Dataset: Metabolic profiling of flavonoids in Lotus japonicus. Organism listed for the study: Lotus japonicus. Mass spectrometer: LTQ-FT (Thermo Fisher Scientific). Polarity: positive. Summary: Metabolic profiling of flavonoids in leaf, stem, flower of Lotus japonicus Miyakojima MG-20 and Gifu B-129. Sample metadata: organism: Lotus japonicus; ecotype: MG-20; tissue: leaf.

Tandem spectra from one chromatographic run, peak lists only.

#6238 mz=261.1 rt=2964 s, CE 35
97.9 [79.7%]
99.2 [5.5%]
122.2 [5.4%]
124.1 [5.8%]
140.1 [10.6%]
144.1 [6.7%]
204.2 [9.8%]
206.8 [3.1%]
215.1 [12.5%]
216.3 [4.8%]
217.4 [3.5%]
218.8 [13.7%]
219.9 [7.2%]
220.9 [12.0%]
225.2 [4.3%]
230.4 [3.3%]
233.3 [4.0%]
242.2 [24.1%]
243.3 [16.5%]
244.2 [7.1%]
245.4 [4.3%]
261.2 [100.0%]

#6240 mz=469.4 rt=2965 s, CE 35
235.2 [100.0%]
297.1 [24.8%]
303.1 [54.2%]
381.8 [25.2%]
382.5 [14.7%]
406.8 [19.5%]
421.3 [17.7%]
423.1 [17.7%]
423.9 [21.3%]
425.3 [25.2%]
426.5 [17.2%]
427.6 [39.4%]
428.8 [37.5%]
429.5 [15.8%]
446.8 [16.7%]
448.6 [15.3%]
450.0 [52.1%]
451.3 [72.7%]
452.3 [51.0%]
453.4 [23.1%]
459.3 [16.4%]
460.3 [17.5%]

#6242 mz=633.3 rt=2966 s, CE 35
287.1 [2.1%]
460.2 [8.3%]
461.3 [2.6%]
478.1 [4.3%]
510.2 [55.1%]
511.3 [14.1%]
601.2 [100.0%]
602.2 [31.1%]

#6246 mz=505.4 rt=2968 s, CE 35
203.3 [9.5%]
257.3 [7.6%]
271.2 [100.0%]
283.2 [6.2%]
359.1 [5.2%]
369.0 [4.7%]
373.3 [9.3%]
408.1 [6.7%]
411.1 [5.0%]
416.2 [39.8%]
417.1 [57.8%]
417.8 [19.3%]
424.2 [5.7%]
437.9 [6.1%]
458.3 [7.0%]
459.1 [34.0%]
461.2 [5.6%]
462.9 [8.5%]
477.2 [5.3%]
481.0 [10.8%]
486.2 [12.9%]
487.0 [20.4%]

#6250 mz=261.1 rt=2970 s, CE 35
98.0 [100.0%]
99.0 [6.2%]
125.9 [6.2%]
140.1 [9.8%]
142.2 [6.3%]
144.0 [7.8%]
144.9 [3.4%]
162.1 [5.2%]
204.2 [14.1%]
215.1 [4.8%]
216.0 [5.3%]
217.1 [8.7%]
218.8 [17.3%]
219.9 [6.9%]
221.0 [8.3%]
232.2 [8.9%]
240.8 [7.1%]
242.1 [30.7%]
243.1 [11.7%]
244.1 [11.2%]
245.0 [3.9%]
261.1 [98.0%]

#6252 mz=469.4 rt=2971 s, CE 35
235.2 [100.0%]
237.1 [11.1%]
297.2 [15.3%]
303.3 [15.0%]
305.2 [16.4%]
362.9 [11.3%]
381.9 [20.6%]
410.6 [12.7%]
423.1 [26.4%]
424.3 [18.3%]
425.1 [16.9%]
426.8 [16.3%]
428.0 [11.9%]
429.1 [15.0%]
435.5 [11.5%]
450.1 [14.2%]
451.1 [32.8%]
452.0 [40.3%]
453.0 [21.7%]
453.7 [24.1%]
454.5 [13.3%]
459.2 [20.5%]

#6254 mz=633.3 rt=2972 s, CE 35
287.2 [2.0%]
460.2 [7.2%]
461.2 [2.6%]
478.1 [4.2%]
510.1 [35.4%]
511.1 [8.0%]
601.2 [100.0%]
602.3 [31.2%]

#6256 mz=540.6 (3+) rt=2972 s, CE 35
456.2 [2.2%]
491.4 [14.5%]
497.6 [2.1%]
498.2 [2.6%]
509.8 [10.3%]
525.6 [6.3%]
582.9 [3.1%]
680.0 [5.4%]
736.6 [100.0%]
737.5 [14.3%]

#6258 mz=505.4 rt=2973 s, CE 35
203.3 [4.0%]
257.3 [4.7%]
271.3 [100.0%]
293.2 [3.5%]
314.1 [3.3%]
357.4 [3.0%]
386.3 [3.5%]
416.3 [20.7%]
417.3 [48.1%]
421.0 [3.1%]
438.0 [3.5%]
445.1 [3.1%]
459.2 [20.7%]
460.6 [4.5%]
461.6 [5.5%]
463.0 [7.3%]
463.9 [4.5%]
485.4 [5.0%]
486.3 [7.8%]
487.2 [7.4%]
488.3 [6.1%]
495.3 [6.2%]

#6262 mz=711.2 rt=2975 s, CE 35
311.1 [52.2%]
353.1 [38.7%]
395.1 [21.9%]
448.2 [33.9%]
469.1 [37.9%]
481.1 [37.2%]
499.1 [100.0%]
505.0 [22.6%]
511.2 [21.9%]
517.0 [92.9%]
534.8 [89.3%]
553.1 [24.8%]
580.4 [53.3%]
588.2 [25.7%]
589.2 [20.3%]
639.0 [41.6%]
657.0 [45.9%]
675.1 [30.2%]
679.0 [32.2%]
680.1 [27.9%]
693.0 [49.1%]
694.4 [20.5%]

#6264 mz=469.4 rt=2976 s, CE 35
235.3 [75.9%]
297.2 [19.8%]
303.3 [21.9%]
311.6 [19.8%]
382.0 [25.7%]
397.8 [20.3%]
405.5 [18.4%]
423.1 [23.6%]
424.0 [25.3%]
425.1 [36.0%]
426.2 [41.7%]
427.0 [42.3%]
427.9 [30.4%]
429.1 [65.0%]
431.3 [21.8%]
445.7 [19.0%]
447.0 [19.1%]
451.1 [46.0%]
452.3 [100.0%]
453.8 [37.6%]
456.1 [17.2%]
459.1 [41.2%]

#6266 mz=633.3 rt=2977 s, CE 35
460.2 [6.6%]
461.4 [2.6%]
478.2 [5.0%]
510.1 [50.4%]
511.2 [13.5%]
599.2 [2.1%]
601.1 [100.0%]
602.1 [35.3%]

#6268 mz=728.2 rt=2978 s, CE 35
287.1 [14.6%]
311.0 [53.1%]
329.0 [30.1%]
353.1 [54.5%]
395.1 [40.8%]
451.2 [10.9%]
469.0 [36.8%]
481.1 [33.4%]
486.9 [21.9%]
498.9 [100.0%]
500.1 [13.0%]
504.8 [37.5%]
511.0 [16.0%]
516.9 [46.9%]
534.8 [49.3%]
553.3 [11.9%]
613.2 [12.7%]
639.0 [16.8%]
657.0 [20.9%]
675.0 [27.8%]
693.0 [11.0%]
710.4 [15.1%]

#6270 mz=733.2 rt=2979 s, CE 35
513.2 [44.8%]
514.2 [13.8%]
557.2 [100.0%]
558.2 [22.4%]
689.1 [18.4%]
690.2 [4.8%]

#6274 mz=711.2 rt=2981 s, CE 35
311.1 [50.5%]
329.1 [17.2%]
353.0 [40.8%]
377.1 [16.2%]
395.1 [33.0%]
448.2 [12.4%]
468.9 [37.6%]
481.1 [39.7%]
486.9 [15.1%]
498.9 [100.0%]
504.8 [25.8%]
511.0 [21.7%]
516.4 [12.9%]
517.0 [75.9%]
523.0 [12.1%]
535.0 [74.5%]
553.3 [16.5%]
580.3 [18.8%]
639.1 [31.2%]
657.0 [44.5%]
675.0 [50.7%]
692.9 [33.6%]

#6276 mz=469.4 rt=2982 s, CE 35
235.2 [98.4%]
297.2 [30.3%]
309.0 [16.6%]
331.0 [32.0%]
365.2 [27.5%]
380.0 [21.8%]
381.0 [26.1%]
382.0 [41.2%]
394.4 [33.4%]
407.1 [28.3%]
421.8 [22.1%]
425.2 [27.3%]
426.9 [100.0%]
428.0 [22.1%]
429.0 [31.4%]
443.4 [20.2%]
445.4 [17.5%]
446.5 [18.2%]
450.2 [21.3%]
451.1 [77.4%]
452.3 [60.8%]
453.1 [40.7%]

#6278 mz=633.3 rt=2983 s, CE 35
460.2 [3.1%]
478.1 [2.5%]
510.1 [30.8%]
511.1 [7.9%]
601.1 [100.0%]
602.2 [32.7%]

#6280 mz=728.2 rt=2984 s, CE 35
287.3 [9.3%]
311.1 [42.6%]
329.1 [28.4%]
353.1 [45.1%]
377.1 [13.0%]
395.1 [42.9%]
451.2 [12.1%]
469.0 [29.3%]
481.0 [29.8%]
487.0 [19.5%]
499.0 [100.0%]
500.1 [10.5%]
504.7 [34.4%]
511.0 [12.4%]
516.9 [33.7%]
523.1 [7.8%]
534.9 [37.7%]
553.0 [11.5%]
639.0 [16.7%]
657.0 [23.8%]
675.0 [20.7%]
711.0 [8.7%]

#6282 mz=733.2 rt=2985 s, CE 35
513.2 [48.5%]
514.2 [12.7%]
557.1 [100.0%]
558.2 [25.7%]
689.1 [15.3%]
690.0 [4.5%]

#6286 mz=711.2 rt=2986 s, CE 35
311.0 [41.4%]
329.1 [23.5%]
353.1 [42.9%]
377.1 [13.4%]
395.2 [39.1%]
451.1 [10.6%]
469.1 [33.6%]
481.0 [44.8%]
487.0 [15.4%]
499.0 [100.0%]
505.0 [27.7%]
510.9 [29.9%]
516.3 [21.5%]
517.0 [74.3%]
534.8 [97.3%]
553.0 [21.7%]
580.4 [16.5%]
588.0 [15.3%]
639.0 [35.0%]
657.0 [50.8%]
675.1 [40.4%]
693.0 [30.1%]

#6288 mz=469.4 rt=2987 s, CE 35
235.3 [100.0%]
297.2 [22.3%]
303.2 [17.4%]
337.5 [18.0%]
365.3 [17.6%]
379.9 [24.7%]
383.2 [18.8%]
408.3 [15.9%]
420.6 [21.5%]
421.5 [17.4%]
423.3 [19.6%]
425.0 [57.2%]
427.0 [98.8%]
428.0 [18.6%]
429.1 [45.5%]
446.6 [21.9%]
450.3 [48.6%]
451.3 [69.8%]
452.3 [52.4%]
454.4 [32.3%]
458.8 [21.9%]
459.5 [15.7%]

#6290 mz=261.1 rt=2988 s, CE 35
98.0 [100.0%]
99.2 [11.8%]
105.1 [4.3%]
118.1 [3.7%]
140.1 [7.0%]
144.1 [13.1%]
162.1 [5.0%]
186.0 [4.3%]
202.4 [3.5%]
204.1 [13.9%]
214.0 [7.3%]
215.1 [6.7%]
217.0 [3.4%]
218.8 [12.3%]
220.9 [6.7%]
224.2 [3.7%]
240.4 [8.0%]
242.2 [36.7%]
243.2 [9.3%]
244.2 [7.6%]
249.0 [4.9%]
261.2 [92.2%]

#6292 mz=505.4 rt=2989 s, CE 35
257.2 [12.2%]
258.1 [31.5%]
271.2 [100.0%]
311.3 [15.4%]
329.2 [16.6%]
416.3 [42.7%]
417.3 [64.2%]
431.0 [12.1%]
438.2 [13.1%]
458.2 [12.1%]
459.2 [50.0%]
460.1 [16.2%]
461.1 [13.3%]
462.0 [10.4%]
463.0 [16.2%]
464.9 [10.5%]
468.8 [25.6%]
485.6 [16.1%]
486.4 [28.3%]
487.2 [37.1%]
488.2 [10.8%]
496.3 [14.4%]

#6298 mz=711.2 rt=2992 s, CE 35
311.1 [53.5%]
353.1 [36.6%]
395.1 [30.7%]
469.1 [46.0%]
481.1 [42.0%]
499.0 [77.9%]
505.2 [26.8%]
516.8 [92.2%]
534.9 [78.4%]
553.0 [23.9%]
580.4 [40.2%]
588.2 [56.7%]
609.3 [25.5%]
639.2 [30.2%]
657.0 [54.0%]
665.1 [24.2%]
675.2 [35.5%]
680.3 [27.9%]
691.3 [33.7%]
692.2 [34.8%]
693.1 [100.0%]
694.2 [37.5%]

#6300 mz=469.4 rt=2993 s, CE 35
235.3 [100.0%]
237.2 [41.2%]
297.2 [31.8%]
311.2 [42.0%]
369.2 [27.0%]
381.3 [40.0%]
383.1 [41.2%]
415.2 [36.0%]
421.5 [45.0%]
423.5 [32.9%]
424.3 [35.3%]
425.3 [74.2%]
426.3 [28.9%]
427.0 [65.8%]
428.8 [64.0%]
432.2 [28.0%]
446.9 [33.1%]
449.4 [33.0%]
450.2 [54.7%]
451.1 [66.7%]
452.2 [33.8%]
453.0 [50.6%]

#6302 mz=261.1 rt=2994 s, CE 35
85.1 [4.0%]
98.0 [99.5%]
99.1 [10.6%]
100.0 [4.0%]
124.3 [7.0%]
126.3 [5.9%]
140.2 [6.0%]
144.1 [6.1%]
145.2 [8.1%]
162.3 [5.0%]
185.9 [5.7%]
204.2 [16.6%]
215.1 [4.3%]
217.0 [4.8%]
218.9 [15.2%]
220.0 [15.6%]
221.0 [5.9%]
226.2 [5.9%]
242.2 [35.4%]
243.2 [25.0%]
244.1 [25.9%]
261.2 [100.0%]

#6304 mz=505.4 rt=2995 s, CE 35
237.3 [5.9%]
257.2 [11.1%]
271.2 [59.4%]
310.2 [5.8%]
329.3 [12.8%]
356.6 [10.1%]
400.1 [9.1%]
408.1 [12.8%]
417.1 [100.0%]
421.1 [12.2%]
444.9 [6.0%]
457.2 [7.7%]
459.2 [39.5%]
460.1 [17.2%]
461.1 [9.0%]
462.9 [5.8%]
468.4 [5.9%]
484.8 [10.9%]
486.2 [11.6%]
487.0 [32.2%]
488.0 [6.6%]
495.8 [6.9%]

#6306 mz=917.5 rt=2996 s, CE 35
295.3 [8.1%]
312.9 [7.2%]
406.8 [14.7%]
424.2 [6.8%]
424.9 [61.9%]
475.0 [12.4%]
492.8 [7.3%]
507.2 [12.9%]
525.2 [13.6%]
542.4 [7.9%]
543.1 [12.3%]
561.0 [14.0%]
586.6 [22.1%]
700.9 [10.5%]
718.7 [13.5%]
722.4 [7.4%]
723.1 [6.9%]
736.7 [100.0%]
755.0 [23.4%]
864.7 [9.0%]
881.3 [9.9%]
899.1 [10.7%]

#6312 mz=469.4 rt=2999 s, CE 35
233.1 [20.1%]
235.2 [89.1%]
237.2 [23.9%]
289.1 [16.4%]
297.1 [27.8%]
332.6 [16.5%]
333.5 [16.3%]
371.2 [17.7%]
381.6 [19.4%]
415.1 [16.4%]
421.3 [20.4%]
423.1 [17.8%]
424.1 [69.4%]
425.2 [100.0%]
426.3 [43.7%]
427.3 [50.3%]
428.6 [19.5%]
444.5 [21.6%]
450.2 [21.5%]
451.2 [62.6%]
452.3 [56.2%]
459.6 [19.2%]

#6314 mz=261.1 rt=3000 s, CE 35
98.1 [81.1%]
99.0 [13.4%]
122.1 [3.4%]
124.0 [5.0%]
140.0 [10.2%]
144.4 [6.8%]
145.3 [8.9%]
162.4 [3.4%]
172.1 [4.0%]
180.4 [3.1%]
202.5 [4.1%]
204.3 [12.1%]
205.2 [7.7%]
215.1 [7.6%]
219.0 [6.1%]
220.9 [8.2%]
226.3 [4.0%]
242.1 [41.4%]
243.4 [16.3%]
244.2 [19.0%]
245.2 [6.0%]
261.1 [100.0%]

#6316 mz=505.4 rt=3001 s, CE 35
271.2 [100.0%]
328.7 [7.7%]
329.5 [5.6%]
371.0 [5.9%]
400.1 [6.6%]
407.9 [15.6%]
411.1 [6.5%]
417.1 [56.3%]
421.2 [8.9%]
425.2 [7.3%]
427.0 [5.9%]
445.4 [6.8%]
459.1 [28.7%]
460.2 [8.5%]
461.1 [11.1%]
462.5 [13.2%]
468.3 [6.7%]
474.2 [33.0%]
486.1 [12.0%]
487.2 [18.6%]
488.2 [13.7%]
490.4 [6.5%]

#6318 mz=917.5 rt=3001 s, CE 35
295.2 [11.1%]
313.1 [12.5%]
389.0 [14.3%]
406.8 [21.9%]
424.8 [99.7%]
475.0 [21.1%]
492.8 [11.7%]
507.1 [11.4%]
525.1 [21.4%]
543.0 [18.0%]
560.9 [30.7%]
586.6 [21.3%]
701.0 [14.0%]
705.2 [12.3%]
718.8 [21.0%]
722.9 [18.8%]
736.3 [35.8%]
737.0 [100.0%]
754.9 [41.5%]
765.0 [10.8%]
897.7 [11.0%]
898.8 [19.5%]

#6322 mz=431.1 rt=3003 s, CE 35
269.1 [100.0%]
270.1 [15.3%]

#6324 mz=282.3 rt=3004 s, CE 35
89.0 [10.5%]
95.1 [5.2%]
109.2 [5.0%]
133.1 [22.4%]
135.2 [8.9%]
149.1 [9.2%]
163.2 [8.3%]
170.2 [5.8%]
177.2 [21.8%]
191.3 [5.6%]
195.1 [5.9%]
212.2 [5.4%]
226.1 [5.0%]
240.4 [9.5%]
241.0 [12.2%]
241.9 [11.9%]
246.4 [7.1%]
247.2 [93.9%]
248.3 [17.6%]
264.6 [18.3%]
265.3 [100.0%]
266.3 [20.6%]

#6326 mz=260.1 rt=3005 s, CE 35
98.0 [100.0%]
99.0 [6.6%]
140.1 [5.4%]
218.0 [16.6%]
219.0 [4.0%]
239.5 [4.9%]
242.2 [30.2%]
243.2 [4.7%]
249.8 [2.5%]

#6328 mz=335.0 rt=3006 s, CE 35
235.0 [2.2%]
240.3 [2.3%]
241.4 [4.7%]
263.0 [4.5%]
287.1 [19.4%]
288.2 [3.8%]
290.0 [3.0%]
292.1 [3.6%]
293.9 [100.0%]
304.7 [3.1%]
313.3 [5.0%]
314.0 [3.3%]
315.0 [2.1%]
315.9 [2.7%]
317.0 [8.0%]
318.2 [3.4%]
319.3 [2.2%]
325.3 [4.1%]
326.0 [7.9%]
327.1 [6.2%]

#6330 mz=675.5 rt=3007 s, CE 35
331.3 [64.8%]
389.5 [63.4%]
413.3 [41.6%]
505.4 [43.4%]
535.1 [33.9%]
599.6 [36.1%]
617.6 [31.0%]
619.8 [37.4%]
627.8 [100.0%]
628.8 [73.8%]
629.7 [97.8%]
630.8 [36.3%]
633.8 [38.1%]
634.8 [88.4%]
652.1 [30.2%]
653.3 [37.0%]
655.9 [67.0%]
656.9 [46.0%]
657.9 [71.2%]
658.9 [29.9%]
660.0 [56.6%]
673.4 [39.7%]

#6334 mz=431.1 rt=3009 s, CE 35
268.5 [4.7%]
269.1 [100.0%]
270.1 [12.9%]

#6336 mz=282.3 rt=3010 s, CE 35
89.0 [4.7%]
109.0 [5.3%]
133.1 [11.5%]
135.1 [7.0%]
149.2 [7.9%]
153.2 [5.0%]
163.1 [10.3%]
170.3 [5.2%]
177.1 [13.5%]
191.3 [6.5%]
231.5 [7.2%]
240.0 [11.8%]
241.1 [11.0%]
242.0 [27.1%]
246.3 [5.5%]
247.2 [83.3%]
248.3 [17.9%]
261.2 [6.0%]
263.0 [5.6%]
264.2 [9.0%]
265.3 [100.0%]
266.3 [16.7%]

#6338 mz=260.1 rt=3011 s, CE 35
98.0 [100.0%]
99.1 [5.8%]
140.0 [5.7%]
218.0 [4.6%]
219.0 [2.2%]
238.7 [2.3%]
239.7 [2.8%]
242.1 [42.3%]
243.2 [4.5%]

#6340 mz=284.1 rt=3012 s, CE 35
88.8 [13.8%]
133.2 [15.8%]
177.0 [15.5%]
178.1 [6.4%]
185.1 [22.8%]
195.2 [4.5%]
212.0 [4.6%]
237.0 [4.5%]
239.3 [12.1%]
242.0 [35.2%]
243.0 [26.5%]
244.1 [29.6%]
248.3 [14.3%]
257.1 [100.0%]
258.2 [10.2%]
262.7 [7.0%]
263.6 [26.6%]
265.0 [6.8%]
266.2 [37.1%]
266.9 [7.1%]
269.1 [4.1%]
274.8 [4.7%]

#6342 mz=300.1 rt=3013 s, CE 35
182.1 [21.8%]
193.2 [18.5%]
247.4 [16.6%]
253.1 [30.1%]
254.0 [19.4%]
255.0 [34.1%]
257.3 [56.3%]
257.9 [100.0%]
258.9 [97.2%]
259.9 [40.0%]
263.2 [23.1%]
266.8 [16.0%]
268.0 [17.2%]
270.8 [18.0%]
275.7 [19.9%]
277.6 [23.8%]
278.4 [73.7%]
279.3 [61.7%]
280.0 [27.7%]
281.1 [70.8%]
282.2 [87.0%]
283.3 [69.8%]

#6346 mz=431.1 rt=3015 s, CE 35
269.2 [100.0%]
270.2 [14.0%]

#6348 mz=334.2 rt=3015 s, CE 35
172.1 [24.3%]
234.9 [78.9%]
240.3 [33.2%]
241.4 [8.2%]
261.2 [13.5%]
262.0 [27.3%]
262.9 [17.4%]
287.1 [100.0%]
288.1 [30.4%]
289.1 [13.7%]
291.8 [90.2%]
293.0 [45.9%]
293.9 [30.8%]
304.7 [14.4%]
308.4 [9.1%]
312.0 [12.5%]
313.3 [14.8%]
314.9 [15.6%]
316.6 [11.3%]
317.2 [22.2%]
325.0 [10.5%]
326.0 [35.1%]

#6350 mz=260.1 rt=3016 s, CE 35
98.0 [100.0%]
99.0 [9.6%]
140.1 [5.6%]
218.0 [7.5%]
242.1 [48.8%]
243.2 [5.9%]

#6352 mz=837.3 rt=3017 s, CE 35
389.2 [2.4%]
447.5 [2.0%]
693.3 [2.8%]
718.5 [2.4%]
759.7 [2.1%]
764.5 [2.6%]
778.5 [2.4%]
788.5 [2.1%]
789.8 [3.7%]
790.9 [5.7%]
794.6 [2.0%]
803.5 [2.2%]
805.7 [3.9%]
808.5 [3.1%]
812.8 [2.5%]
815.0 [2.2%]
818.5 [2.4%]
820.4 [2.5%]
835.6 [100.0%]

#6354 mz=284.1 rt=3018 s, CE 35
89.1 [11.6%]
95.0 [3.6%]
109.0 [3.5%]
133.1 [18.4%]
149.1 [3.5%]
177.0 [18.8%]
178.1 [3.9%]
185.0 [21.7%]
195.1 [3.8%]
212.0 [3.5%]
239.1 [8.7%]
242.0 [34.7%]
243.0 [15.7%]
244.0 [17.5%]
247.2 [18.7%]
248.3 [17.7%]
257.1 [100.0%]
258.1 [12.6%]
263.0 [7.9%]
265.1 [31.9%]
266.1 [29.4%]
267.1 [5.4%]

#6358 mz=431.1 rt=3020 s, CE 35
269.1 [100.0%]
270.1 [15.9%]

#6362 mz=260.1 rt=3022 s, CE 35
98.0 [100.0%]
99.0 [6.7%]
140.1 [4.1%]
218.1 [8.8%]
242.1 [42.4%]
243.1 [4.8%]

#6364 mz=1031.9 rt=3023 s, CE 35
570.9 [36.1%]
635.8 [36.8%]
653.0 [32.7%]
706.4 [33.9%]
762.0 [32.7%]
781.3 [54.7%]
804.7 [32.3%]
843.5 [32.4%]
888.1 [34.9%]
896.8 [40.9%]
899.3 [42.3%]
952.0 [35.1%]
967.8 [70.1%]
978.0 [30.2%]
983.8 [32.7%]
984.9 [50.2%]
985.8 [100.0%]
986.6 [28.5%]
989.2 [57.6%]
994.4 [76.6%]
1013.2 [38.8%]
1016.6 [37.6%]

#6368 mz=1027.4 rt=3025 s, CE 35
505.4 [4.8%]
681.8 [6.3%]
707.4 [7.1%]
789.7 [5.5%]
811.6 [7.6%]
851.8 [4.1%]
871.7 [4.2%]
904.6 [7.4%]
925.3 [4.1%]
929.7 [7.7%]
936.3 [6.8%]
945.6 [5.1%]
953.1 [16.8%]
981.1 [6.2%]
982.9 [5.1%]
990.2 [5.2%]
994.6 [11.4%]
999.3 [12.5%]
1001.7 [4.5%]
1008.3 [4.3%]
1008.9 [5.6%]
1025.9 [100.0%]

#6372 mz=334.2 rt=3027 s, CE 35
172.0 [28.5%]
218.9 [10.4%]
234.9 [100.0%]
240.3 [28.2%]
241.3 [7.9%]
261.0 [14.0%]
262.0 [37.6%]
262.9 [30.3%]
287.1 [83.8%]
288.1 [18.4%]
289.1 [11.8%]
290.3 [8.3%]
291.9 [52.6%]
293.0 [27.8%]
293.9 [24.6%]
312.5 [15.6%]
314.3 [8.4%]
315.2 [11.6%]
316.6 [19.2%]
317.2 [8.9%]
325.5 [12.0%]
326.2 [14.3%]

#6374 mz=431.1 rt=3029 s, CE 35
269.2 [100.0%]
270.2 [12.5%]

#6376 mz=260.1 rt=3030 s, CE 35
98.0 [100.0%]
99.1 [5.9%]
140.2 [5.1%]
218.0 [13.3%]
242.1 [45.5%]
243.1 [6.7%]

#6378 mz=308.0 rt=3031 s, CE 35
174.9 [11.3%]
177.1 [13.6%]
180.1 [5.4%]
202.0 [38.4%]
203.0 [4.3%]
208.1 [9.7%]
209.1 [14.3%]
210.2 [3.1%]
216.0 [3.2%]
223.0 [3.4%]
244.1 [100.0%]
245.1 [30.8%]
246.0 [4.1%]
260.7 [3.4%]
263.0 [2.9%]
265.9 [91.9%]
266.9 [13.2%]
268.0 [5.6%]
280.0 [100.0%]
281.0 [9.5%]
289.0 [4.6%]
289.9 [2.8%]

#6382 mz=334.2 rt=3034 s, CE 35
144.9 [5.5%]
162.9 [7.5%]
172.0 [28.6%]
218.9 [5.3%]
235.0 [100.0%]
240.3 [5.1%]
260.6 [5.7%]
261.2 [3.4%]
261.9 [35.5%]
262.8 [18.8%]
287.1 [37.9%]
288.1 [12.9%]
289.1 [4.3%]
291.9 [16.0%]
292.9 [10.3%]
294.0 [11.0%]
311.9 [4.3%]
312.8 [4.2%]
315.0 [4.1%]
316.0 [5.5%]
317.2 [7.1%]
325.6 [3.4%]

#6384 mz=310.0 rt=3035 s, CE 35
175.1 [4.9%]
176.4 [4.7%]
177.2 [29.0%]
202.0 [15.4%]
204.0 [27.4%]
208.0 [7.8%]
209.2 [12.1%]
210.1 [5.4%]
211.2 [4.7%]
239.0 [4.5%]
244.1 [46.9%]
245.0 [19.7%]
246.0 [83.0%]
247.1 [19.1%]
266.0 [5.4%]
266.9 [10.5%]
267.9 [97.3%]
269.1 [10.5%]
281.2 [22.5%]
282.0 [100.0%]
283.1 [13.0%]
290.9 [4.6%]

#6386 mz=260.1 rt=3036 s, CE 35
98.0 [100.0%]
99.0 [5.7%]
140.1 [5.4%]
218.0 [13.3%]
242.1 [46.1%]
243.2 [6.1%]

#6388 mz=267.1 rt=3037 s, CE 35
194.9 [100.0%]
202.0 [2.9%]
204.0 [2.5%]
213.2 [3.0%]
225.2 [3.1%]
234.8 [2.3%]
237.3 [6.4%]
238.1 [3.8%]
239.2 [2.0%]
240.0 [5.8%]
245.7 [3.6%]
246.7 [2.4%]
249.0 [3.9%]
250.0 [3.8%]
253.2 [4.2%]
254.2 [10.2%]

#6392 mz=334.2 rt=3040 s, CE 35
145.0 [5.0%]
162.9 [6.1%]
171.9 [31.1%]
218.9 [2.7%]
235.0 [100.0%]
240.4 [3.2%]
255.0 [2.3%]
260.6 [2.5%]
261.3 [7.7%]
262.0 [32.8%]
262.9 [16.8%]
287.2 [31.2%]
288.2 [6.7%]
289.1 [3.8%]
291.9 [10.2%]
292.9 [6.1%]
293.9 [11.7%]
304.9 [2.3%]
315.1 [3.8%]
316.4 [4.7%]
317.2 [4.2%]
326.1 [3.1%]

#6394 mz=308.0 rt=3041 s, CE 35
175.0 [9.8%]
177.2 [14.8%]
180.1 [3.8%]
202.0 [35.8%]
203.1 [3.7%]
208.1 [7.5%]
209.1 [11.4%]
216.1 [3.7%]
223.0 [2.7%]
238.0 [4.1%]
244.1 [95.8%]
245.1 [31.5%]
260.8 [2.6%]
263.1 [2.3%]
265.9 [82.7%]
267.1 [6.2%]
267.9 [4.2%]
280.0 [100.0%]
281.0 [14.2%]
288.9 [4.3%]
290.0 [2.3%]

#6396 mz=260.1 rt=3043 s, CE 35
98.0 [100.0%]
99.0 [7.2%]
140.1 [4.5%]
218.0 [15.2%]
219.0 [2.1%]
242.1 [53.4%]
243.2 [6.8%]

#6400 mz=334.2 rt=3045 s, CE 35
144.9 [3.3%]
163.0 [8.4%]
172.0 [25.1%]
218.9 [2.7%]
235.0 [100.0%]
261.2 [7.7%]
262.0 [26.1%]
263.0 [8.9%]
287.2 [26.2%]
288.2 [7.9%]
291.9 [6.8%]
293.0 [5.0%]
294.0 [8.1%]
304.9 [3.2%]
309.9 [2.7%]
315.1 [3.4%]
316.4 [3.2%]
